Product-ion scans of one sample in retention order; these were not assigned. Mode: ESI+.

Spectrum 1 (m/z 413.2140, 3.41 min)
413.218 596
237.185 145
219.125 163
217.027 397
200.016 177
199.020 999
181.009 142
163.003 213
123.113 225
95.073 139

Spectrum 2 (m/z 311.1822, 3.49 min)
311.179 999
309.160 113
267.131 40
239.077 41
185.098 39
167.089 44
166.073 40
161.134 45
126.089 114
110.071 46

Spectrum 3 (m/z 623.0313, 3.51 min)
623.031 857
558.016 313
540.006 999
477.990 355
475.996 231
455.988 199
415.970 147
413.976 185
393.970 260
331.953 113

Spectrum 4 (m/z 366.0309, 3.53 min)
336.000 120
334.001 138
332.227 143
223.059 853
218.131 120
192.034 220
191.030 999
175.039 174
164.114 101
159.040 148

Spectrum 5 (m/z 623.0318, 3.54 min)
623.030 846
558.018 338
541.013 118
540.006 999
477.988 399
475.996 222
455.988 214
415.974 170
413.977 159
393.970 258

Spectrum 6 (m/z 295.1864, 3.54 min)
295.187 999
293.164 101
256.040 161
224.012 686
223.057 330
208.019 71
191.033 425
175.041 46
159.043 56
137.042 48

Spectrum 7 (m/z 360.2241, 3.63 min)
318.053 59
288.142 24
287.136 130
274.076 23
269.128 61
227.067 23
216.087 114
215.081 999
209.043 101
165.049 79

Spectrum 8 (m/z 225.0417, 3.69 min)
225.042 999
217.077 94
209.014 80
163.954 59
156.070 129
131.973 74
125.012 110
121.100 99
119.069 77
97.024 81

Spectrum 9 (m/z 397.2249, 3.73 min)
395.237 357
391.190 286
373.187 224
304.166 143
244.131 506
233.162 215
226.121 360
209.093 241
173.126 999
129.101 408

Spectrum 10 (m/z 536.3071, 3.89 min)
536.299 117
361.279 169
360.274 999
358.251 27
285.194 26
284.192 56
283.190 295
181.157 35
163.147 43
141.017 98

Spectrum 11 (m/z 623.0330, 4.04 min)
623.033 936
558.016 312
541.011 134
540.004 999
477.986 347
475.994 223
455.985 199
415.975 178
413.976 133
393.969 234

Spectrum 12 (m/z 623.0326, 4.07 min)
623.033 917
558.016 333
541.010 134
540.006 999
477.987 379
475.994 237
455.986 171
415.968 150
413.978 155
393.969 247

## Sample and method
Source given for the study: animalia
Instrument: maXis
Preparation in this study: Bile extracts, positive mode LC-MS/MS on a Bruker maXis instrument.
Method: positive mode LC-MS/MS, maXis
Material: bile
Study: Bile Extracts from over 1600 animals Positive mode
